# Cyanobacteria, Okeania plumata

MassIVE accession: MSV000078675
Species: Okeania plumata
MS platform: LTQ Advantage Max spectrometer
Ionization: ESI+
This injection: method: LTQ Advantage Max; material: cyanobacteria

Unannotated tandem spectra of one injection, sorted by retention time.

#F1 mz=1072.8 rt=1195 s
msms = {548.4: 11, 658.3: 6, 752.4: 15, 768.8: 8, 822.4: 7, 832.3: 5, 886.9: 6, 915.2: 10, 927.7: 5, 957.6: 5, 983.0: 9, 993.1: 6, 999.3: 11, 1001.0: 100, 1002.0: 6, 1026.4: 6, 1036.2: 18, 1040.4: 31, 1041.6: 7, 1053.3: 18, 1054.3: 26, 1055.6: 9}

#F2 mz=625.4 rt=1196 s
msms = {503.3: 2, 521.3: 22, 522.3: 3, 537.5: 19, 538.3: 99, 539.3: 8, 547.3: 5, 549.3: 2, 551.5: 7, 552.4: 8, 553.4: 2, 565.2: 68, 566.3: 20, 581.2: 53, 582.4: 3, 593.2: 6, 607.2: 100, 608.2: 10}

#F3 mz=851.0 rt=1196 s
msms = {337.8: 8, 523.1: 8, 571.1: 11, 583.2: 24, 592.5: 8, 637.6: 12, 679.6: 13, 721.4: 56, 722.4: 7, 731.6: 100, 732.5: 32, 745.3: 10, 776.7: 9, 779.3: 11, 787.2: 18, 790.2: 26, 791.5: 21, 792.5: 13, 814.5: 26, 818.3: 16, 832.2: 65, 833.2: 20}

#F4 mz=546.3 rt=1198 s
msms = {236.1: 20, 250.2: 3, 322.1: 20, 360.2: 3, 474.3: 100, 475.2: 18, 501.3: 3, 528.3: 16, 529.3: 7}

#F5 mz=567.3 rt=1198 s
msms = {495.4: 5, 504.3: 7, 505.3: 2, 521.3: 12, 522.4: 9, 523.4: 72, 524.2: 19, 535.3: 5, 538.2: 14, 539.3: 18, 540.5: 4, 549.3: 100, 550.3: 15}

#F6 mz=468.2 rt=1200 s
msms = {262.0: 10, 274.1: 7, 278.2: 9, 307.7: 6, 347.9: 12, 355.1: 20, 356.6: 8, 368.5: 6, 381.3: 6, 409.6: 11, 413.3: 9, 423.8: 19, 436.1: 14, 439.4: 26, 441.2: 54, 450.3: 12, 451.1: 15, 453.3: 22, 454.3: 100, 465.7: 18, 466.3: 5, 468.2: 26}

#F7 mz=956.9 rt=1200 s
msms = {454.0: 11, 505.6: 8, 544.2: 8, 548.6: 13, 654.3: 15, 682.2: 13, 767.1: 8, 777.6: 16, 785.1: 13, 797.2: 10, 819.4: 17, 841.2: 9, 870.6: 8, 874.4: 9, 896.4: 11, 897.4: 10, 906.0: 9, 913.7: 15, 920.1: 31, 924.4: 24, 938.3: 100, 939.8: 14}

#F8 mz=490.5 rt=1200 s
msms = {169.0: 25, 175.9: 73, 177.0: 5, 266.1: 100, 267.1: 13, 321.2: 2, 322.1: 7}

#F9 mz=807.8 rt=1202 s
msms = {436.1: 13, 489.6: 19, 506.6: 35, 530.4: 16, 553.0: 13, 566.0: 13, 603.3: 20, 607.6: 13, 625.4: 12, 662.5: 37, 665.4: 17, 684.8: 14, 726.8: 35, 727.7: 53, 734.1: 13, 735.8: 26, 736.6: 23, 749.8: 19, 771.1: 22, 776.3: 36, 789.2: 100, 789.9: 44}

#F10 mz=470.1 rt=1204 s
msms = {161.0: 11, 179.0: 13, 191.0: 37, 196.9: 23, 209.0: 6, 341.3: 7, 366.7: 5, 378.3: 5, 385.2: 5, 414.4: 8, 415.3: 5, 427.2: 5, 429.1: 5, 441.4: 21, 442.3: 35, 443.3: 26, 451.3: 57, 452.8: 6, 454.4: 10, 455.4: 30, 456.3: 100, 470.1: 33}

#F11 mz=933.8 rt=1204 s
msms = {503.4: 13, 548.3: 11, 549.6: 14, 566.4: 11, 570.4: 13, 609.5: 11, 618.1: 10, 623.2: 27, 625.3: 16, 637.5: 13, 655.3: 98, 657.5: 18, 730.2: 11, 783.8: 16, 846.5: 14, 872.3: 25, 890.5: 16, 901.3: 100, 902.5: 49, 914.2: 67, 915.3: 60, 916.2: 21}

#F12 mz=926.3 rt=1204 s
msms = {553.2: 7, 651.2: 2, 663.2: 5, 689.2: 2, 707.3: 7, 756.1: 4, 794.1: 14, 825.2: 2, 826.2: 5, 858.2: 8, 864.4: 7, 875.6: 2, 876.3: 30, 880.3: 9, 890.2: 39, 894.2: 15, 908.2: 100}

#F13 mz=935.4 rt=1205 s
msms = {503.5: 17, 549.4: 14, 625.4: 23, 638.4: 28, 639.2: 28, 655.2: 10, 656.7: 29, 657.4: 71, 723.2: 11, 738.3: 10, 768.2: 10, 874.7: 10, 880.4: 12, 898.3: 18, 899.0: 13, 901.9: 34, 902.5: 23, 903.2: 14, 916.5: 100, 917.5: 29, 918.5: 26, 926.4: 21}

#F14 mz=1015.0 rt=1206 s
msms = {349.3: 14, 489.0: 23, 548.6: 21, 633.4: 22, 735.1: 30, 758.8: 34, 786.4: 30, 833.4: 19, 841.5: 19, 852.2: 15, 900.5: 14, 908.2: 32, 928.5: 24, 932.7: 22, 950.7: 12, 965.4: 17, 967.7: 23, 982.4: 70, 983.8: 15, 987.5: 19, 996.4: 100, 997.3: 38}

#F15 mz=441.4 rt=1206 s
msms = {298.3: 3, 341.4: 3, 348.1: 3, 374.5: 3, 381.4: 2, 386.1: 3, 397.7: 5, 398.3: 3, 399.7: 2, 401.6: 4, 405.0: 2, 405.7: 2, 412.2: 3, 413.1: 18, 414.3: 11, 423.2: 100, 425.3: 11, 426.4: 32, 427.3: 33, 439.5: 5, 441.3: 59}

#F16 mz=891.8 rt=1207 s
msms = {446.2: 23, 450.5: 26, 517.2: 22, 535.5: 30, 537.7: 20, 550.4: 20, 578.0: 23, 646.1: 41, 684.6: 23, 793.4: 40, 819.6: 23, 831.3: 29, 833.5: 19, 838.5: 19, 845.3: 28, 858.6: 18, 859.3: 73, 860.1: 29, 872.3: 35, 873.3: 100, 874.2: 33, 874.8: 22}

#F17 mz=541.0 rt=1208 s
msms = {267.7: 17, 282.4: 11, 320.3: 25, 347.8: 13, 393.3: 33, 409.3: 13, 410.3: 33, 415.3: 30, 445.0: 14, 456.5: 15, 480.3: 19, 481.0: 18, 482.2: 19, 484.9: 60, 485.6: 14, 496.4: 25, 497.5: 33, 509.3: 20, 513.1: 18, 522.2: 61, 523.2: 100, 527.8: 18}

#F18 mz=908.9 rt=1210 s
msms = {394.5: 12, 405.2: 13, 423.2: 31, 441.3: 100, 450.4: 24, 493.4: 10, 548.4: 32, 549.7: 21, 550.4: 20, 740.3: 42, 791.0: 12, 797.2: 14, 807.2: 10, 849.9: 11, 864.1: 54, 872.3: 64, 873.4: 34, 875.9: 16, 877.3: 11, 878.8: 10, 889.8: 53, 890.7: 73}

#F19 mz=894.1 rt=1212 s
msms = {313.1: 16, 560.1: 17, 572.9: 22, 605.0: 40, 609.4: 15, 614.9: 13, 635.6: 13, 637.4: 16, 650.3: 25, 668.8: 16, 762.0: 12, 781.4: 26, 806.5: 16, 828.2: 20, 829.2: 100, 833.4: 13, 849.4: 12, 858.4: 19, 860.6: 92, 861.2: 53, 875.4: 73, 880.9: 29}

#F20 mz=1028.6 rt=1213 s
msms = {363.0: 32, 419.2: 24, 423.3: 20, 475.3: 33, 508.9: 29, 530.4: 33, 636.4: 21, 643.8: 30, 694.4: 29, 727.4: 23, 748.9: 27, 754.4: 37, 796.6: 26, 824.3: 48, 840.6: 44, 898.5: 21, 914.4: 35, 967.4: 37, 995.0: 24, 996.3: 20, 1009.6: 100, 1010.5: 39}

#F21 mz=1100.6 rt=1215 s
msms = {380.5: 22, 540.6: 31, 573.2: 31, 621.2: 25, 676.4: 59, 682.2: 30, 713.1: 22, 768.1: 21, 789.5: 22, 829.2: 18, 915.4: 30, 954.5: 32, 986.4: 82, 1021.3: 29, 1029.3: 100, 1034.5: 35, 1036.6: 28, 1052.9: 23, 1064.5: 29, 1071.9: 27, 1081.3: 27, 1082.0: 19}

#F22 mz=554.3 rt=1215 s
msms = {183.8: 20, 252.0: 13, 270.4: 13, 275.0: 68, 312.2: 16, 332.1: 12, 342.4: 11, 362.3: 10, 377.0: 17, 396.4: 13, 446.3: 21, 450.5: 9, 479.5: 10, 495.3: 17, 498.1: 19, 511.5: 20, 522.2: 67, 526.2: 13, 527.5: 12, 535.2: 29, 536.2: 100, 537.4: 31}

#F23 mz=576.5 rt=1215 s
msms = {308.1: 22, 309.1: 2, 324.2: 5, 380.2: 100, 381.2: 15, 504.3: 46, 505.3: 13, 534.3: 3, 548.2: 2, 558.3: 37, 559.4: 8}

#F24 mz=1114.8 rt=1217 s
msms = {514.1: 16, 548.2: 44, 576.3: 14, 588.1: 100, 615.3: 17, 623.5: 17, 699.3: 36, 714.4: 15, 754.3: 19, 771.5: 23, 904.8: 23, 909.6: 13, 942.6: 15, 959.1: 20, 963.5: 13, 1000.5: 23, 1015.8: 28, 1041.6: 23, 1042.5: 16, 1053.5: 15, 1095.0: 44, 1096.1: 77}

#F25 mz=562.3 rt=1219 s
msms = {175.9: 13, 241.0: 60, 242.1: 4, 338.1: 100, 339.0: 11, 393.9: 7}

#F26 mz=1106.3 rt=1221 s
msms = {409.2: 17, 557.4: 12, 569.4: 15, 579.4: 17, 598.2: 18, 648.6: 16, 656.4: 19, 715.5: 13, 720.4: 100, 748.9: 17, 769.5: 52, 770.3: 15, 882.2: 26, 961.5: 14, 973.2: 17, 991.3: 16, 1020.6: 14, 1033.4: 91, 1034.5: 27, 1069.3: 34, 1073.2: 22, 1087.3: 54}

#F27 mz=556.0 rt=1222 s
msms = {271.0: 7, 275.1: 89, 276.1: 13, 277.1: 8, 284.1: 9, 336.0: 9, 351.3: 7, 383.3: 6, 393.7: 11, 442.4: 11, 447.5: 6, 466.3: 7, 483.2: 8, 496.8: 8, 511.9: 17, 521.1: 9, 523.2: 13, 524.3: 9, 525.3: 11, 537.2: 100, 538.3: 28, 546.3: 21}

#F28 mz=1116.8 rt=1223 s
msms = {380.3: 12, 562.3: 100, 563.2: 12, 576.3: 26, 637.6: 11, 719.1: 11, 782.0: 22, 798.9: 12, 803.6: 12, 805.1: 11, 824.9: 13, 873.5: 12, 930.2: 12, 970.8: 13, 973.3: 16, 1018.8: 10, 1030.1: 14, 1039.8: 15, 1045.1: 11, 1057.8: 12, 1096.8: 14, 1098.4: 12}

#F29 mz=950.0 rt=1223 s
msms = {549.8: 7, 572.2: 6, 583.2: 6, 620.9: 7, 638.9: 7, 652.4: 7, 670.4: 13, 671.2: 15, 673.4: 6, 748.3: 6, 768.3: 6, 836.4: 7, 837.3: 47, 848.4: 20, 849.4: 15, 887.2: 34, 888.4: 45, 904.2: 6, 905.5: 8, 917.2: 24, 931.2: 100, 932.2: 57}

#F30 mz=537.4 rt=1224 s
msms = {302.0: 13, 303.0: 6, 304.2: 18, 305.3: 14, 332.0: 5, 333.0: 3, 409.3: 2, 436.7: 2, 437.4: 5, 449.3: 2, 464.2: 6, 465.2: 12, 481.3: 5, 491.4: 3, 509.2: 100, 510.3: 33, 519.2: 6, 520.4: 2}

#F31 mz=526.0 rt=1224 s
msms = {236.1: 20, 237.3: 9, 239.2: 14, 241.0: 13, 274.2: 9, 276.2: 13, 277.3: 11, 355.5: 7, 412.3: 100, 421.3: 9, 423.4: 13, 438.0: 23, 439.2: 19, 493.6: 18, 496.3: 9, 497.2: 9, 498.0: 22, 507.2: 30, 508.3: 49, 510.3: 44, 511.3: 8, 512.2: 10}

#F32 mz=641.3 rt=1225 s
msms = {203.0: 5, 221.0: 10, 225.1: 4, 323.0: 7, 343.2: 4, 355.3: 4, 364.2: 5, 377.2: 7, 383.2: 4, 401.2: 4, 483.3: 6, 507.2: 4, 525.2: 5, 531.3: 4, 535.4: 4, 545.3: 5, 549.2: 100, 563.3: 24, 581.2: 14, 608.2: 4, 622.2: 20, 623.2: 51}

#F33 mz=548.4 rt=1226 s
msms = {308.1: 17, 324.1: 5, 380.1: 100, 381.2: 13, 476.2: 43, 477.3: 11, 507.3: 10, 521.2: 4, 530.3: 32, 531.3: 8}

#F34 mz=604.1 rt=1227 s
msms = {364.2: 16, 490.2: 10, 498.3: 12, 499.2: 28, 500.3: 20, 501.3: 59, 502.3: 8, 517.3: 10, 525.2: 7, 527.3: 100, 528.3: 28, 529.2: 55, 543.3: 45, 544.3: 27, 545.3: 43, 559.2: 44, 560.4: 10, 561.3: 53, 571.0: 9, 573.2: 16, 585.2: 22, 586.3: 23}

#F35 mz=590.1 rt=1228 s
msms = {380.1: 21, 401.5: 10, 422.2: 42, 441.7: 9, 445.1: 16, 476.2: 67, 486.3: 13, 513.3: 9, 516.7: 10, 517.4: 15, 527.3: 26, 529.4: 13, 530.4: 19, 531.3: 36, 533.3: 10, 534.3: 19, 545.2: 36, 546.3: 22, 559.3: 22, 571.2: 76, 572.2: 100, 573.2: 9}

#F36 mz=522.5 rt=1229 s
msms = {189.1: 5, 203.1: 3, 207.0: 4, 218.3: 3, 236.1: 92, 237.3: 4, 276.1: 100, 277.0: 10, 290.1: 10, 303.5: 4, 304.1: 24, 314.0: 11, 316.1: 40, 418.0: 12, 419.3: 12, 435.2: 46, 463.4: 4, 466.2: 5, 478.3: 4, 479.4: 4, 504.2: 54, 505.3: 13}

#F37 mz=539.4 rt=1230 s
msms = {421.3: 4, 423.3: 5, 437.2: 8, 438.2: 6, 448.4: 4, 451.3: 17, 452.3: 6, 465.6: 6, 466.3: 13, 467.3: 6, 477.3: 90, 478.4: 30, 494.5: 12, 495.4: 100, 496.3: 34, 503.3: 21, 504.3: 10, 510.2: 40, 511.2: 23, 521.3: 72, 522.3: 30, 524.3: 7}

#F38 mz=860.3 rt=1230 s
msms = {308.1: 3, 380.2: 14, 381.2: 10, 476.2: 3, 477.2: 5, 530.3: 3, 531.4: 4, 548.3: 60, 549.2: 100, 550.3: 16, 690.2: 10, 691.2: 31, 692.2: 6, 841.4: 6}

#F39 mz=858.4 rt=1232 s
msms = {308.2: 4, 380.1: 19, 476.2: 6, 530.3: 4, 548.3: 100, 549.2: 4, 634.2: 3, 689.5: 2, 690.3: 30, 840.4: 5}

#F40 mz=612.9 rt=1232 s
msms = {277.1: 2, 337.2: 3, 498.1: 9, 532.6: 3, 533.6: 3, 534.4: 6, 538.3: 3, 552.4: 3, 553.3: 12, 567.4: 3, 568.6: 4, 569.6: 3, 580.3: 5, 581.2: 4, 583.9: 2, 594.2: 100, 595.2: 15}

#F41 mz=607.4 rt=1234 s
msms = {352.0: 3, 531.3: 6, 534.2: 4, 547.3: 100, 548.3: 49, 549.3: 6, 575.1: 4, 576.1: 2, 588.3: 9, 589.2: 18, 590.2: 2}

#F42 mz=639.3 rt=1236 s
msms = {547.1: 15, 548.2: 3, 551.5: 19, 552.3: 100, 561.3: 3, 578.6: 5, 579.3: 26, 580.3: 3, 589.2: 3, 607.1: 31, 611.2: 4, 620.3: 5, 621.2: 17}

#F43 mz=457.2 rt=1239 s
msms = {259.2: 6, 271.2: 5, 318.0: 8, 334.2: 12, 348.2: 8, 349.6: 6, 390.3: 7, 398.5: 6, 400.4: 5, 402.3: 7, 414.2: 16, 421.2: 6, 425.4: 8, 428.1: 24, 429.2: 67, 430.3: 30, 439.1: 32, 440.4: 34, 441.5: 25, 442.5: 100, 443.3: 79, 457.4: 87}

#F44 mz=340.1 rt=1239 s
msms = {100.1: 3, 108.9: 3, 113.9: 3, 116.0: 2, 120.9: 4, 149.3: 2, 150.0: 3, 154.9: 3, 206.2: 4, 242.4: 3, 255.0: 5, 270.5: 2, 282.2: 4, 284.2: 5, 303.4: 6, 304.4: 6, 305.3: 11, 315.2: 3, 322.3: 33, 323.1: 20, 326.2: 5, 340.2: 100}

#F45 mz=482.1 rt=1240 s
msms = {184.1: 20, 341.3: 40, 362.4: 16, 399.1: 12, 421.2: 19, 422.2: 14, 427.5: 22, 438.5: 13, 446.5: 15, 448.7: 22, 452.7: 26, 453.6: 14, 454.4: 51, 455.3: 17, 463.3: 19, 464.0: 63, 464.7: 20, 466.5: 17, 467.3: 37, 468.3: 97, 473.6: 17, 482.2: 100}

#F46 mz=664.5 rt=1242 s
msms = {308.1: 5, 422.2: 17, 550.3: 100, 551.3: 14, 646.4: 3}

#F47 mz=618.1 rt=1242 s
msms = {234.2: 12, 296.1: 32, 364.4: 15, 393.2: 100, 464.1: 14, 504.2: 17, 515.4: 12, 530.4: 18, 542.9: 16, 545.4: 25, 546.4: 21, 549.6: 21, 566.5: 13, 573.1: 11, 574.5: 20, 581.0: 15, 582.4: 11, 586.0: 13, 591.7: 13, 599.1: 26, 599.8: 32, 600.4: 32}

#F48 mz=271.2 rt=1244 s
msms = {108.9: 17, 134.9: 18, 145.0: 20, 146.9: 44, 149.1: 55, 156.9: 37, 159.0: 46, 161.0: 36, 163.0: 22, 171.1: 27, 173.0: 33, 175.0: 36, 183.0: 19, 187.1: 41, 197.1: 33, 201.1: 55, 211.2: 20, 213.0: 37, 215.1: 66, 229.1: 28, 243.2: 41, 253.1: 100}

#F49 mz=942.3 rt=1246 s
msms = {568.2: 4, 678.2: 3, 722.2: 6, 723.2: 3, 757.2: 4, 794.2: 3, 795.2: 11, 796.2: 6, 827.2: 5, 873.1: 6, 879.2: 9, 880.4: 3, 891.3: 28, 892.3: 13, 895.4: 9, 896.4: 4, 905.3: 34, 906.2: 14, 909.3: 13, 910.2: 6, 923.2: 100, 924.2: 39}

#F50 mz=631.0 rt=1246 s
msms = {376.4: 4, 407.1: 4, 418.3: 4, 479.2: 6, 486.3: 6, 537.4: 24, 539.3: 5, 558.3: 8, 561.4: 4, 562.0: 5, 569.2: 10, 570.0: 7, 571.2: 17, 586.8: 9, 587.5: 11, 594.4: 25, 595.3: 7, 598.2: 9, 599.3: 21, 603.2: 4, 612.2: 100, 613.3: 68}

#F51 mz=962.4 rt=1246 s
msms = {687.3: 7, 761.3: 10, 778.2: 4, 816.2: 13, 829.2: 2, 843.2: 4, 848.3: 22, 861.3: 19, 862.4: 3, 868.4: 4, 882.2: 4, 900.3: 50, 901.4: 6, 912.3: 22, 918.3: 9, 926.1: 4, 930.3: 43, 931.4: 5, 944.3: 100, 945.4: 7}

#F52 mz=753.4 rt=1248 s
msms = {255.0: 4, 315.0: 4, 333.2: 6, 363.3: 3, 381.1: 5, 411.5: 4, 423.2: 10, 435.3: 3, 463.2: 4, 467.0: 6, 477.4: 4, 637.2: 4, 638.3: 4, 639.3: 4, 640.4: 5, 654.3: 3, 657.2: 7, 675.1: 48, 693.2: 4, 717.4: 7, 734.5: 8, 735.2: 100}

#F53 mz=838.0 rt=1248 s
msms = {341.3: 19, 549.7: 20, 562.3: 16, 565.2: 24, 580.2: 36, 581.1: 34, 584.0: 25, 611.4: 56, 612.4: 17, 634.0: 21, 664.3: 25, 719.7: 17, 757.3: 23, 761.4: 28, 779.8: 27, 791.0: 26, 801.5: 89, 802.6: 37, 806.2: 40, 819.2: 100, 820.4: 28, 822.9: 25}

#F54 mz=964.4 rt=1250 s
msms = {688.4: 6, 762.3: 8, 763.4: 4, 817.3: 11, 818.4: 5, 844.4: 3, 849.3: 18, 850.3: 10, 862.3: 20, 863.3: 9, 900.7: 7, 901.4: 43, 902.4: 27, 913.3: 21, 914.3: 11, 919.4: 8, 920.3: 4, 927.3: 5, 931.3: 45, 932.3: 20, 945.3: 100, 946.3: 50}

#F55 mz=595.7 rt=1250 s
msms = {533.3: 6, 534.5: 21, 535.3: 100, 536.3: 16, 549.3: 2, 563.2: 3, 566.2: 3, 567.2: 5, 577.2: 5}

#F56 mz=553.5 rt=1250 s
msms = {225.2: 6, 250.2: 7, 251.1: 7, 275.1: 7, 299.0: 10, 301.0: 7, 315.3: 6, 319.1: 6, 327.3: 7, 341.2: 9, 367.3: 9, 385.2: 15, 433.3: 14, 451.3: 9, 489.3: 12, 494.8: 6, 497.4: 13, 507.2: 14, 509.3: 11, 517.4: 10, 525.2: 20, 535.3: 100}

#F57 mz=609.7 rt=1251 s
msms = {503.2: 3, 531.3: 7, 532.3: 3, 533.3: 28, 534.3: 10, 536.3: 51, 537.3: 16, 549.5: 10, 550.3: 79, 551.4: 28, 563.2: 8, 564.5: 5, 565.3: 28, 566.4: 10, 577.2: 2, 591.2: 100, 592.2: 31}

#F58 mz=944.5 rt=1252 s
msms = {569.0: 3, 570.3: 3, 680.2: 4, 724.2: 6, 796.3: 4, 797.1: 10, 798.2: 3, 829.2: 4, 875.1: 6, 881.3: 6, 882.3: 5, 892.5: 3, 893.3: 25, 894.3: 9, 897.4: 5, 900.3: 3, 907.2: 38, 908.2: 9, 911.2: 14, 912.3: 7, 925.2: 100, 926.2: 29}

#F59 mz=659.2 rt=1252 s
msms = {215.2: 5, 285.5: 4, 355.1: 6, 383.3: 6, 420.3: 7, 544.1: 8, 545.3: 5, 553.8: 5, 561.4: 4, 563.1: 5, 566.9: 7, 581.3: 15, 587.1: 11, 595.2: 5, 621.0: 10, 622.3: 6, 623.2: 21, 627.3: 7, 631.3: 5, 640.2: 27, 641.1: 100, 642.3: 9}

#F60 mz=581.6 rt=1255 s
msms = {209.1: 10, 251.3: 14, 263.3: 11, 289.2: 14, 290.4: 11, 317.2: 14, 329.2: 10, 340.9: 11, 343.3: 12, 355.1: 26, 411.3: 29, 481.1: 12, 482.2: 41, 483.2: 18, 489.1: 10, 507.3: 18, 521.2: 28, 522.2: 10, 545.4: 14, 553.3: 26, 563.3: 100, 564.3: 12}

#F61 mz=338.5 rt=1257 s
msms = {108.9: 3, 123.0: 3, 124.8: 4, 135.0: 6, 142.1: 3, 148.9: 6, 163.0: 4, 170.0: 5, 177.1: 4, 184.0: 4, 191.0: 4, 198.2: 4, 212.2: 6, 226.3: 6, 240.1: 6, 254.2: 7, 268.2: 6, 282.3: 7, 303.2: 67, 320.6: 10, 321.2: 100, 338.1: 5}

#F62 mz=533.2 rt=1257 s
msms = {433.3: 5, 434.4: 15, 447.1: 3, 460.2: 9, 461.3: 54, 462.3: 100, 473.3: 2, 474.3: 4, 475.3: 5, 476.5: 9, 477.4: 28, 478.4: 17, 488.3: 4, 489.3: 9, 490.3: 7, 504.2: 3, 505.3: 12, 506.3: 14, 516.1: 4, 519.4: 4}

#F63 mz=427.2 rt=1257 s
msms = {239.0: 2, 324.2: 4, 338.0: 27, 346.3: 4, 364.3: 2, 383.3: 2, 384.3: 3, 386.1: 2, 387.5: 3, 391.3: 2, 394.6: 2, 398.0: 4, 399.2: 14, 400.3: 12, 401.9: 2, 409.2: 6, 410.2: 3, 412.1: 53, 413.3: 39, 414.0: 4, 425.2: 3, 427.3: 100}

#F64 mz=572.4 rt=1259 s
msms = {227.2: 6, 233.1: 7, 322.3: 5, 332.0: 6, 344.4: 6, 346.1: 9, 429.4: 6, 446.2: 5, 466.2: 23, 483.1: 6, 486.4: 5, 500.2: 21, 504.0: 6, 513.3: 15, 525.4: 8, 528.2: 9, 529.7: 6, 536.5: 8, 541.6: 6, 543.5: 6, 554.2: 100, 555.2: 10}
